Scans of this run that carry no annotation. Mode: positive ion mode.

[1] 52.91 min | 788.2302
M/Z height
647.5558 1.00
745.5319 0.95
603.6044 0.20
184.0024 0.17
371.0807 0.07
355.0491 0.07
665.5255 0.07
744.6539 0.05
445.1269 0.04
746.1719 0.04

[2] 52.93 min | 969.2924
M/Z height
895.5459 1.00
775.5267 0.66
420.2317 0.59
550.6899 0.50
781.7627 0.46
911.9611 0.41
953.2917 0.34
843.8068 0.31
741.9142 0.30
363.2842 0.30

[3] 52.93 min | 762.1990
M/Z height
184.0730 1.00
185.0767 0.30
186.0774 0.21
621.4835 0.08
164.0077 0.03
187.0808 0.03
719.4583 0.03

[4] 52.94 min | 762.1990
M/Z height
184.0878 1.00
185.0777 0.39
719.5626 0.29
621.5725 0.27
186.0471 0.26
371.1219 0.18
373.1021 0.17
357.0739 0.15
355.1415 0.14
447.1511 0.12

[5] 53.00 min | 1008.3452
M/Z height
989.9355 1.00
849.5793 0.42
990.6875 0.39
804.5625 0.39
950.6581 0.33
620.4296 0.29
949.6227 0.29
212.8941 0.25
781.0957 0.24
991.5797 0.24

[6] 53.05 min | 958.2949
M/Z height
940.5054 1.00
895.3336 0.85
431.1360 0.72
433.2340 0.71
780.8051 0.59
432.1454 0.56
754.5846 0.48
775.6765 0.47
359.0377 0.37
357.0935 0.34

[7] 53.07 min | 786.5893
M/Z height
184.0730 1.00
185.0766 0.20
186.0774 0.08
645.4832 0.06
124.9997 0.03

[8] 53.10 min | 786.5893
M/Z height
184.0140 1.00
184.9971 0.23
786.5784 0.22
743.4784 0.10
186.0056 0.09
645.5203 0.08
727.5809 0.03
768.6755 0.02

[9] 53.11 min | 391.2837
M/Z height
148.9470 1.00
279.1066 1.00
113.0760 0.37
260.9583 0.25
166.9539 0.21
373.3931 0.07

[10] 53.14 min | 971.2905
M/Z height
953.7201 1.00
927.7267 0.60
935.7179 0.42
952.8635 0.41
886.9114 0.32
836.7142 0.30
570.8762 0.27
753.7271 0.25
938.0883 0.23
910.9567 0.23

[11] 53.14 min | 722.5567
M/Z height
184.0730 1.00
185.0767 0.26
186.0773 0.11
124.9997 0.07
146.9816 0.02

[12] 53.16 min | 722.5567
M/Z height
184.0436 1.00
598.5800 0.49
185.0236 0.29
362.2672 0.18
364.3096 0.16
186.0455 0.12
704.6049 0.07
359.2919 0.06
677.6332 0.05
624.6599 0.04

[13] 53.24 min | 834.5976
M/Z height
183.9954 1.00
649.5820 0.36
747.6150 0.14
775.5490 0.08
816.6018 0.06
774.5414 0.06
207.9020 0.04
355.0893 0.04
627.5466 0.04
771.8066 0.04

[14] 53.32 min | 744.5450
M/Z height
603.5703 1.00
602.6240 0.13
575.5826 0.11
601.5857 0.10
685.5345 0.08
184.0168 0.08
604.2134 0.05
726.7079 0.03

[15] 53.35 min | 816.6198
M/Z height
631.6240 1.00
758.6237 0.90
675.6014 0.62
184.0060 0.27
798.7120 0.17
630.6927 0.10
773.6638 0.06
629.7073 0.04
757.5289 0.04
184.9770 0.04

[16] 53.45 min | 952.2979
M/Z height
429.0612 1.00
889.0847 0.56
371.1565 0.40
355.1289 0.37
934.8281 0.19
445.0949 0.18
806.8057 0.15
281.0947 0.15
341.0663 0.15
933.8038 0.15

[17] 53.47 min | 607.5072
M/Z height
551.3538 1.00
279.2107 0.39
589.4919 0.10
495.3005 0.09
590.5127 0.03
267.2919 0.02
552.2299 0.02
309.2850 0.02

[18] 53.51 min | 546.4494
M/Z height
529.7305 1.00
447.3584 0.66
528.5593 0.38
483.4001 0.10
501.4113 0.09
264.2966 0.06
486.3184 0.05
488.4294 0.04
465.4639 0.03
510.4488 0.02

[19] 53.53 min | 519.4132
M/Z height
501.5091 1.00
474.3543 0.59
502.3612 0.51
503.2705 0.35
280.7903 0.21
459.5428 0.16
500.8865 0.14
461.4323 0.14
456.3053 0.13
460.4533 0.09

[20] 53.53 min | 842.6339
M/Z height
184.0730 1.00
659.5024 0.28
305.9805 0.26
207.0526 0.21
657.5757 0.18
146.9815 0.12
100.1123 0.09
185.0780 0.05
95.0853 0.05
104.1069 0.04

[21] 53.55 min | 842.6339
M/Z height
657.6412 1.00
784.6364 0.37
783.5950 0.36
701.6130 0.16
824.5708 0.16
656.7646 0.12
655.6523 0.08
782.8091 0.07
659.6095 0.05
184.0170 0.04

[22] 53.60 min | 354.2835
M/Z height
103.0514 1.00
175.0623 0.70
337.2294 0.33
336.3802 0.09
266.9597 0.05
309.1823 0.03

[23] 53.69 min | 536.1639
M/Z height
299.0616 1.00
281.0511 0.81
149.0448 0.59
415.0366 0.48
344.9761 0.23
359.0284 0.17
221.0841 0.13
167.0553 0.12
341.0178 0.11
223.0634 0.11

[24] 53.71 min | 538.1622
M/Z height
301.0587 1.00
149.0447 0.98
299.0615 0.92
283.0481 0.85
417.0347 0.84
281.0510 0.75
300.0620 0.41
282.0513 0.34
346.9737 0.31
151.0414 0.25

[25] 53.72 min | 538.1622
M/Z height
521.1211 1.00
505.1559 0.35
283.0617 0.13
281.0755 0.09
282.0312 0.05
521.7984 0.05
504.4779 0.03

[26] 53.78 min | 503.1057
M/Z height
149.0446 1.00
299.0613 0.75
281.0507 0.60
344.9756 0.46
415.0359 0.36
167.0550 0.20
221.0838 0.19
359.0277 0.17
326.9648 0.13
147.0656 0.11

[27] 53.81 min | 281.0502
M/Z height
263.2138 1.00
221.2055 0.16
235.2886 0.16
264.1085 0.10
239.1375 0.09
123.0483 0.06
225.2125 0.06
265.1423 0.05
224.2343 0.05
151.1776 0.04

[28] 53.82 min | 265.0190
M/Z height
247.1904 1.00
246.2783 0.16
229.1845 0.13
219.2085 0.13
205.1055 0.11
248.1128 0.09
177.1961 0.08
137.1045 0.07
183.1463 0.06
249.0827 0.06

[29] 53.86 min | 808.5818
M/Z height
184.0490 1.00
748.5886 0.22
749.5938 0.11
624.5460 0.04
184.8315 0.03
750.6404 0.03
623.5814 0.03
747.5934 0.02

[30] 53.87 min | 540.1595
M/Z height
301.0586 1.00
283.0479 0.82
149.0447 0.74
419.0320 0.61
151.0414 0.57
303.0561 0.47
302.0590 0.34
285.0453 0.34
299.0611 0.29
284.0486 0.27

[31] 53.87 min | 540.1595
M/Z height
523.1199 1.00
507.1335 0.39
283.0314 0.11
522.3582 0.07
285.0045 0.06
283.9887 0.04
506.4615 0.04
523.7806 0.03
281.0609 0.03
282.0591 0.03

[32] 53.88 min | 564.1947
M/Z height
546.6232 1.00
547.4234 0.94
519.3849 0.64
545.5594 0.58
504.4338 0.32
346.1516 0.24
520.4721 0.21
423.2755 0.19
528.7258 0.16
518.3746 0.15

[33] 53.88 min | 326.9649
M/Z height
326.9651 1.00
98.9843 0.04
311.9404 0.01
174.9921 0.01

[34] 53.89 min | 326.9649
M/Z height
251.0103 1.00
309.2425 0.17
174.9819 0.08
267.3317 0.05
281.2457 0.04
308.3081 0.04
249.2978 0.03
227.1651 0.03
163.1468 0.02
269.0909 0.02

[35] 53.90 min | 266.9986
M/Z height
169.0862 1.00
235.8667 0.83
94.0158 0.68
92.8846 0.67
196.1770 0.67
94.0633 0.62
128.0404 0.62

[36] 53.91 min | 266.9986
M/Z height
249.1662 1.00
211.0772 0.28
231.2216 0.20
169.0873 0.18
207.1470 0.16
209.1472 0.14
225.2161 0.12
161.0770 0.10
123.0300 0.09
193.1624 0.09

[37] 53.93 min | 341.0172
M/Z height
325.0265 1.00
323.2742 0.87
325.9455 0.78
281.0783 0.49
299.2460 0.27
285.0888 0.23
295.2862 0.20
267.2168 0.18
305.2309 0.15
298.3657 0.11

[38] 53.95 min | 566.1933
M/Z height
521.3860 1.00
548.6450 0.72
503.2443 0.36
250.9832 0.22
549.3821 0.21
371.6747 0.18
347.1500 0.17
530.5646 0.17
531.6118 0.13
504.1212 0.13

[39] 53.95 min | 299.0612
M/Z height
92.9364 1.00
111.0406 0.88
137.8226 0.84
135.0441 0.83
252.3037 0.82

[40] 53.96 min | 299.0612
M/Z height
281.1837 1.00
239.1479 0.37
263.1799 0.23
282.2572 0.18
283.1110 0.17
257.2992 0.16
199.0864 0.13
253.1735 0.11
221.2246 0.11
243.1997 0.10

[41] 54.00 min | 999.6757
M/Z height
936.5479 1.00
718.4429 0.15
967.6736 0.13
686.2677 0.07
468.2580 0.07
981.8422 0.07
937.6855 0.02

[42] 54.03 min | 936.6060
M/Z height
918.6311 1.00
876.5566 0.62
873.6602 0.59
877.6244 0.40
621.6185 0.31
874.9923 0.29
658.5377 0.26
468.3178 0.26
901.6958 0.25
891.7205 0.25

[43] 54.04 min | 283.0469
M/Z height
265.1276 1.00
247.2377 0.20
266.1650 0.15
237.2720 0.13
207.1407 0.09
251.2461 0.07
151.1290 0.07
123.1466 0.06
241.0958 0.06
171.0888 0.05

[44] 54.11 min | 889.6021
M/Z height
807.6595 1.00
871.5842 0.82
804.6379 0.45
704.6456 0.37
629.7241 0.22
831.7545 0.18
591.7208 0.18
844.8436 0.16
829.6713 0.13
872.7618 0.11

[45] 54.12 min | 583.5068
M/Z height
279.2467 1.00
565.5210 0.39
269.1844 0.18
491.4812 0.17
285.2368 0.15
261.2263 0.11
509.4985 0.10
203.2070 0.09
277.1794 0.08
547.5731 0.08

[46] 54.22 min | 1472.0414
M/Z height
766.7335 1.00
706.5394 0.49
780.7102 0.26
768.7292 0.16
1411.0800 0.14
667.5515 0.13
1126.7385 0.13
899.5074 0.12
1412.9060 0.12
1289.2372 0.12

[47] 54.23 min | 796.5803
M/Z height
753.5243 1.00
183.9787 0.99
655.5630 0.22
673.5348 0.11
412.2322 0.06
737.5394 0.06
778.7424 0.03
505.2280 0.03
736.5782 0.03
754.4178 0.03

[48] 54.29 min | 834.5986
M/Z height
184.0192 1.00
774.5669 0.24
649.5806 0.23
775.6085 0.14
747.6094 0.07
816.7947 0.05
776.6527 0.03
650.6083 0.03
627.5925 0.03
651.6581 0.03

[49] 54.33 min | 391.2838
M/Z height
279.1046 1.00
148.9646 0.88
113.0702 0.32
260.9835 0.22
166.9958 0.17
293.2724 0.09
373.3349 0.08
292.2991 0.06

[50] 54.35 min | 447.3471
M/Z height
289.0703 1.00
141.0264 0.69
307.1661 0.32
85.1075 0.18
99.1310 0.16
148.9389 0.05
431.0371 0.03

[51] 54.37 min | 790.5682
M/Z height
605.6305 1.00
184.0628 0.58
730.5980 0.49
649.5756 0.37
731.5726 0.29
550.4026 0.07
747.5706 0.07
729.6887 0.04
606.6147 0.03
772.6749 0.03

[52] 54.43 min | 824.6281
M/Z height
766.6736 1.00
183.9990 0.61
806.6569 0.54
765.5822 0.45
683.6614 0.27
764.8618 0.26
639.4448 0.19
807.6671 0.18
761.7661 0.18
185.0275 0.16

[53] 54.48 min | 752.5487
M/Z height
365.3029 1.00
391.3088 0.94
364.3058 0.80
734.6313 0.69
390.3310 0.64
392.2983 0.56
366.3108 0.52
388.3257 0.49
389.3419 0.36
611.6147 0.33

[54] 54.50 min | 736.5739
M/Z height
184.0732 1.00
185.0769 0.24
186.0775 0.11
124.9998 0.03

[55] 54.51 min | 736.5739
M/Z height
183.9688 1.00
184.9425 0.30
185.9577 0.10

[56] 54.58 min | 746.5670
M/Z height
703.4974 1.00
183.9828 0.97
605.5253 0.18
623.5439 0.08
386.2455 0.07
481.2654 0.04
746.5685 0.03
704.5244 0.03
463.2344 0.03

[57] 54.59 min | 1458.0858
M/Z height
766.7584 1.00
692.2578 0.68
716.7290 0.50
819.5272 0.48
769.0607 0.46
736.6719 0.40
763.7151 0.39
783.4451 0.36
690.7639 0.33
725.3268 0.24

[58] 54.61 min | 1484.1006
M/Z height
750.7383 1.00
718.5204 1.00
766.7767 0.53
768.8938 0.49
734.7526 0.47
749.6838 0.47
748.6331 0.28
737.7355 0.24
736.8549 0.20
767.7722 0.17

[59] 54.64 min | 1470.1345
M/Z height
735.6536 1.00
734.6844 0.62
736.6234 0.55
749.6721 0.17
750.6680 0.10
748.6870 0.08
918.7415 0.07
1411.1257 0.06
919.7256 0.05
737.2796 0.04

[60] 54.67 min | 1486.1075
M/Z height
768.6485 1.00
720.5887 0.75
718.7177 0.58
1119.5577 0.52
751.7028 0.51
1118.7139 0.38
766.5957 0.34
735.6527 0.32
782.7272 0.26
752.8795 0.26

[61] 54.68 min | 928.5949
M/Z height
910.7076 1.00
868.8739 0.40
734.6943 0.27
866.6461 0.21
305.0512 0.17
760.4738 0.17
290.0632 0.16
690.7023 0.16
688.6725 0.16
346.2286 0.15

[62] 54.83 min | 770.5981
M/Z height
184.0231 1.00
629.6047 0.49
185.0190 0.27
727.5590 0.24
711.5641 0.11
186.0689 0.09
628.6796 0.04
627.5944 0.03
647.5873 0.02

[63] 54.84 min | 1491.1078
M/Z height
758.6083 1.00
734.6312 0.67
757.6075 0.54
756.6185 0.32
748.6514 0.13
772.6471 0.10
698.5199 0.09
574.5471 0.07
697.5396 0.07
573.5190 0.05

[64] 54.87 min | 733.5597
M/Z height
184.0730 1.00
185.0771 0.08
617.3011 0.05
266.2071 0.05
558.6921 0.05
588.0975 0.05
713.5020 0.04
356.0407 0.04
621.0599 0.04
207.2656 0.04

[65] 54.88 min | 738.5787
M/Z height
184.0731 1.00
186.0775 0.47
185.0768 0.43
187.0809 0.11
118.0498 0.07
124.9997 0.03

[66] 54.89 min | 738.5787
M/Z height
183.9925 1.00
185.9807 0.59
184.9697 0.52
679.4779 0.19
187.0032 0.16
456.2986 0.05
695.6122 0.04
603.6000 0.03
474.2870 0.03
720.7284 0.03

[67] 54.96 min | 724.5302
M/Z height
364.2762 1.00
361.3858 0.37
706.5826 0.19
365.0067 0.07

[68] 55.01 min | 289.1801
M/Z height
271.2650 1.00
228.9318 0.40
272.1448 0.29
106.1172 0.27
245.1709 0.24
125.1537 0.22
107.1438 0.21
244.2510 0.17
171.1330 0.14
217.2059 0.13

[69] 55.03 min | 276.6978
M/Z height
203.0046 1.00
259.1544 0.89
235.1803 0.31
258.2663 0.30
231.2383 0.20
249.1451 0.19
205.1269 0.18
221.0886 0.16
241.2139 0.15
219.0438 0.13

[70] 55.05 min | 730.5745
M/Z height
589.5765 1.00
183.9585 0.36
730.5824 0.20
632.5239 0.12
712.6282 0.11
266.2967 0.10
671.4664 0.07
713.6294 0.04
606.5671 0.04
392.3944 0.02

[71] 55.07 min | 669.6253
M/Z height
651.7211 1.00
652.5692 0.80
624.3796 0.71
545.4813 0.53
184.1044 0.36
311.2465 0.35
283.2320 0.32
588.7114 0.32
613.5009 0.28
610.3252 0.27

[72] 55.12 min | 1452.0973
M/Z height
718.5770 1.00
734.5953 0.47
748.6678 0.15
732.6439 0.12
917.7604 0.07
1393.2058 0.05
735.6333 0.05
716.6359 0.04
719.2875 0.03
820.0934 0.02

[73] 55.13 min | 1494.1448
M/Z height
760.6412 1.00
734.6368 0.94
774.6680 0.16
748.6532 0.15
943.6700 0.07
759.8055 0.06
1435.2290 0.06
917.6598 0.06
735.5750 0.06
758.6840 0.03

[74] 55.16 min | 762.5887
M/Z height
184.0026 1.00
184.9953 0.26
378.2334 0.10
186.0138 0.09
385.3514 0.04
744.6417 0.03

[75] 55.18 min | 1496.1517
M/Z height
735.6497 1.00
761.6693 0.99
762.6546 0.68
734.6392 0.65
760.6763 0.63
736.6439 0.53
775.6958 0.17
749.6598 0.17
1437.2120 0.11
776.7712 0.11

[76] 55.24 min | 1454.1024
M/Z height
734.6636 1.00
720.7405 0.91
735.7443 0.26
719.7285 0.26
718.7688 0.23
748.7449 0.21
736.7588 0.13
1395.1113 0.11
903.6643 0.08
917.6608 0.07

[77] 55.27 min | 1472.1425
M/Z height
184.0729 1.00
185.0766 0.21
186.0773 0.12
124.9997 0.04

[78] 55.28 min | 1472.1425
M/Z height
736.6643 1.00
735.6759 0.81
737.6528 0.77
738.6488 0.28
734.6716 0.26
750.6786 0.17
751.6726 0.13
749.6887 0.10
1413.2028 0.07
919.8458 0.07

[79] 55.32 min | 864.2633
M/Z height
184.0731 1.00
599.5024 0.24
104.1067 0.21
355.0694 0.17
723.4912 0.16
237.0791 0.13
146.9804 0.13
782.5601 0.10
207.9973 0.09
577.5125 0.09

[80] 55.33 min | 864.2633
M/Z height
815.1405 1.00
355.0207 0.85
503.1088 0.28
782.5940 0.27
829.2018 0.25
429.0982 0.22
445.1014 0.22
577.1453 0.17
371.0662 0.15
281.0274 0.13

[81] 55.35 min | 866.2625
M/Z height
817.1422 1.00
355.0969 0.43
357.1031 0.34
831.2168 0.30
356.0586 0.22
505.1329 0.17
579.0970 0.14
431.1435 0.10
371.0636 0.10
503.1971 0.09

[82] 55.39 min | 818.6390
M/Z height
677.6223 1.00
760.6281 0.32
184.0028 0.11
758.6372 0.08
633.6459 0.08
759.6116 0.06
800.7567 0.02

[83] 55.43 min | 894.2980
M/Z height
817.1483 1.00
355.0104 0.87
357.0392 0.58
356.0248 0.49
831.1395 0.46
505.1695 0.29
447.1744 0.19
579.0874 0.18
431.1225 0.18
281.0303 0.17

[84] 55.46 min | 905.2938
M/Z height
887.6981 1.00
860.7216 0.88
886.7098 0.58
845.3350 0.55
353.0546 0.55
841.9944 0.49
354.1310 0.32
759.4200 0.32
869.7727 0.30
550.4296 0.27

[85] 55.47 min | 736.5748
M/Z height
184.0731 1.00
185.0768 0.25
186.0775 0.10
124.9998 0.02

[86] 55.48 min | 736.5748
M/Z height
184.0591 1.00
185.0521 0.29
186.0541 0.12

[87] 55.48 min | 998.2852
M/Z height
963.2943 1.00
429.0807 0.80
503.1031 0.69
355.1200 0.36
281.0591 0.28
445.2182 0.19
341.0847 0.15
371.1236 0.12
962.0348 0.11
266.9420 0.09

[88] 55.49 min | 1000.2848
M/Z height
965.3545 1.00
964.6824 0.41
355.1020 0.19
431.0799 0.17
503.1443 0.16
429.1224 0.16
430.1899 0.13
445.1857 0.10
357.1536 0.07
949.2920 0.07

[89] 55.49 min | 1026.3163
M/Z height
429.1033 1.00
355.0948 0.78
503.2578 0.78
504.1852 0.71
430.1704 0.62
356.0816 0.46
281.0846 0.36
371.1500 0.36
964.2814 0.35
267.0112 0.25

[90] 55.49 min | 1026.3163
M/Z height
429.1616 1.00
503.1460 0.75
355.0649 0.67
281.0432 0.47
371.1125 0.37
341.0942 0.34
963.2806 0.34
445.1871 0.26
267.0103 0.18
519.2492 0.09

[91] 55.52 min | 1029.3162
M/Z height
966.3649 1.00
504.2116 0.94
505.2749 0.87
281.0511 0.85
430.1598 0.79
431.0843 0.72
429.2059 0.59
355.0767 0.58
503.1951 0.57
372.1458 0.57

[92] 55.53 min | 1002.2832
M/Z height
967.3441 1.00
357.1082 0.22
431.0910 0.22
966.4399 0.19
761.7333 0.12
433.1768 0.11
429.1855 0.11
507.3994 0.10
505.1931 0.09
447.2374 0.08

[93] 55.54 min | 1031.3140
M/Z height
357.0817 1.00
431.1439 0.79
968.4113 0.76
432.1293 0.71
505.1905 0.71
507.2016 0.70
430.1001 0.68
506.0478 0.68
371.1704 0.52
448.1537 0.46

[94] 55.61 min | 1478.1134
M/Z height
744.7062 1.00
734.6343 0.54
760.6516 0.34
718.6682 0.26
744.0504 0.17
748.7461 0.12
917.7513 0.10
758.6984 0.09
732.7344 0.06
1419.1741 0.05

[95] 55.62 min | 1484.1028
M/Z height
750.6967 1.00
734.7545 0.58
749.7489 0.33
749.0471 0.24
751.9507 0.14
736.8167 0.13
1193.0411 0.12
932.7251 0.12
735.7643 0.11
718.6450 0.11

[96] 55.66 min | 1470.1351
M/Z height
735.6223 1.00
734.6527 0.56
736.5957 0.54
749.6534 0.15
750.6190 0.09
748.6503 0.08
1411.2355 0.07
918.6666 0.07
919.7163 0.06
917.7087 0.02

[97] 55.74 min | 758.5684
M/Z height
698.5645 1.00
184.0457 0.91
699.5332 0.60
574.5526 0.11
697.6295 0.11
575.5273 0.08
185.0054 0.03
700.3032 0.03
740.7004 0.03
573.5269 0.02

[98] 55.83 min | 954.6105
M/Z height
936.8405 1.00
937.9354 0.36
760.7799 0.30
895.7328 0.22
874.7271 0.21
840.6597 0.21
936.2139 0.20
894.6287 0.19
918.8322 0.19
544.4706 0.18

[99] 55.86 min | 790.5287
M/Z height
649.5862 1.00
747.5369 0.99
605.6230 0.23
667.5745 0.07
731.5615 0.04
184.0173 0.04
748.4800 0.02

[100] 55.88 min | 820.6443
M/Z height
679.6470 1.00
183.9664 0.68
762.6240 0.36
761.5973 0.15
651.5490 0.11
802.6484 0.08
635.6521 0.05
760.6237 0.03
680.3416 0.03
803.6996 0.03

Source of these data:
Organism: Mus musculus
Instrument: LTQ Orbitrap Velos Pro
Preparation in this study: Lung homogenized in ammonium bicarbonate; MPLEx chloroform/methanol extraction, lipid (organic) phase analysed by LC-MS/MS on LTQ Orbitrap Velos Pro, positive mode.
Study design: Lipidomics of mouse lung after infection with wild-type or mutant H7N9 influenza virus, compared with mock inoculation. Lungs were collected at 1, 2, 4 and 7 days after infection with about 5 biological replicates per group.
Time: 1 days
Material: lung
Method: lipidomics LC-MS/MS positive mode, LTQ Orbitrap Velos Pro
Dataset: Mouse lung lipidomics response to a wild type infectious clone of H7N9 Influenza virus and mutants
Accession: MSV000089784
